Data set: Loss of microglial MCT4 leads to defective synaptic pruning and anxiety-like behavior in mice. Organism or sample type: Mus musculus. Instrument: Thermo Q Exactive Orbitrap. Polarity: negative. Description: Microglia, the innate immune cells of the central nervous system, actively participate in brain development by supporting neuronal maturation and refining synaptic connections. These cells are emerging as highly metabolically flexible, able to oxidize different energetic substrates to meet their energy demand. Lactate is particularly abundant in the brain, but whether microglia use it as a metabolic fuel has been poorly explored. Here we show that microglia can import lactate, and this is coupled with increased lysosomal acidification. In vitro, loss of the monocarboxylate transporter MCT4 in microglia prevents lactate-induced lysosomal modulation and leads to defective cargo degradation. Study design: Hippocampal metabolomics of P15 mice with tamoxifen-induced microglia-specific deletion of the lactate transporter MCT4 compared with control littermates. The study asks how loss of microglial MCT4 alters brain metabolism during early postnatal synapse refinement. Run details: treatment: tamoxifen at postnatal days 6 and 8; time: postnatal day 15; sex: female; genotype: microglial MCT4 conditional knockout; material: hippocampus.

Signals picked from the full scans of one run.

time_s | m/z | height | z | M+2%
124 | 760.490 | 7.0e3 | - | -
124 | 393.312 | 3.3e3 | - | -
125 | 473.217 | 4.6e4 | - | -
125 | 459.202 | 2.0e4 | - | -
125 | 855.502 | 1.8e4 | 1 | -
125 | 843.514 | 1.1e4 | - | -
125 | 420.152 | 1.0e4 | - | -
125 | 255.196 | 6.7e3 | - | -
125 | 881.518 | 2.6e4 | - | -
125 | 580.360 | 6.0e3 | - | -
125 | 422.150 | 4.7e3 | - | -
125 | 313.238 | 4.6e3 | - | -
125 | 479.117 | 4.1e3 | - | -
125 | 688.581 | 3.9e3 | - | -
126 | 128.011 | 1.6e4 | - | -
126 | 154.026 | 4.9e3 | - | -
127 | 100.998 | 1.0e5 | - | -
127 | 118.003 | 8.3e4 | - | -
127 | 132.019 | 5.2e4 | - | -
127 | 80.000 | 4.2e4 | - | -
127 | 119.024 | 3.2e4 | - | -
127 | 144.019 | 3.2e4 | - | -
127 | 102.008 | 3.0e4 | - | -
127 | 103.016 | 2.9e4 | - | -
127 | 142.015 | 2.5e4 | - | -
127 | 168.030 | 1.7e4 | - | -
127 | 121.003 | 1.7e4 | - | -
127 | 131.011 | 1.6e4 | - | -
127 | 819.518 | 1.3e4 | - | -
127 | 99.990 | 1.3e4 | - | -
127 | 107.995 | 1.2e4 | - | -
127 | 126.030 | 8.9e3 | - | -
127 | 114.008 | 7.0e3 | - | -
127 | 201.041 | 6.1e3 | - | -
127 | 105.008 | 6.0e3 | - | -
127 | 106.043 | 5.7e3 | - | -
127 | 907.531 | 5.7e3 | - | -
127 | 105.019 | 5.3e3 | - | -
127 | 149.034 | 5.1e3 | - | -
127 | 152.009 | 4.5e3 | - | -
127 | 137.022 | 3.9e3 | - | -
127 | 166.061 | 3.3e3 | - | -
128 | 421.299 | 6.2e3 | - | -
130 | 271.228 | 1.7e4 | - | -
130 | 127.014 | 6.3e3 | - | -
130 | 521.395 | 6.0e3 | - | -
130 | 427.181 | 5.5e3 | - | -
130 | 149.082 | 5.5e3 | - | -
130 | 479.117 | 5.2e3 | - | -
130 | 282.252 | 4.9e3 | - | -
130 | 279.232 | 3.9e3 | - | -
131 | 167.020 | 5.2e3 | - | -
131 | 109.014 | 5.2e3 | - | -
132 | 97.003 | 5.4e4 | - | -
132 | 150.030 | 2.2e4 | - | -
132 | 128.011 | 2.0e4 | - | -
132 | 151.025 | 1.7e4 | - | -
132 | 269.212 | 1.1e4 | - | -
132 | 96.019 | 1.0e4 | - | -
132 | 72.992 | 1.0e4 | - | -
132 | 123.038 | 9.5e3 | - | -
132 | 123.006 | 8.0e3 | - | -
132 | 100.002 | 6.8e3 | - | -
132 | 109.022 | 5.3e3 | - | -
132 | 379.244 | 4.8e3 | - | -
132 | 156.007 | 4.5e3 | - | -
132 | 111.055 | 4.1e3 | - | -
132 | 141.029 | 3.9e3 | - | -
132 | 174.041 | 3.8e4 | - | -
132 | 123.030 | 3.4e4 | - | -
132 | 786.507 | 2.4e4 | 1 | -
132 | 121.027 | 2.3e4 | - | -
132 | 104.011 | 1.4e4 | - | -
132 | 154.027 | 1.0e4 | - | -
132 | 203.057 | 6.9e3 | - | -
132 | 158.022 | 6.3e3 | - | -
132 | 226.073 | 6.1e3 | - | -
132 | 216.052 | 5.9e3 | - | -
132 | 119.007 | 5.2e3 | - | -
132 | 165.004 | 5.2e3 | - | -
132 | 94.028 | 3.9e3 | - | -
133 | 343.267 | 5.9e3 | - | -
133 | 407.265 | 8.8e4 | - | -
133 | 342.176 | 8.2e3 | - | -
134 | 185.154 | 2.7e4 | - | -
134 | 297.243 | 1.6e4 | - | -
134 | 174.030 | 1.3e4 | - | -
135 | 425.185 | 5.2e4 | 1 | -
135 | 343.170 | 2.0e4 | - | -
135 | 149.009 | 1.9e4 | - | -
135 | 779.516 | 7.2e3 | 1 | -
135 | 677.550 | 6.9e3 | - | -
135 | 256.236 | 6.8e3 | - | -
135 | 618.484 | 6.7e3 | - | -
135 | 439.183 | 5.6e3 | - | -
135 | 212.978 | 5.4e3 | - | -
135 | 362.285 | 5.3e3 | - | -
135 | 99.924 | 4.3e3 | - | -
135 | 597.367 | 8.2e3 | - | -
135 | 588.341 | 6.9e3 | - | -
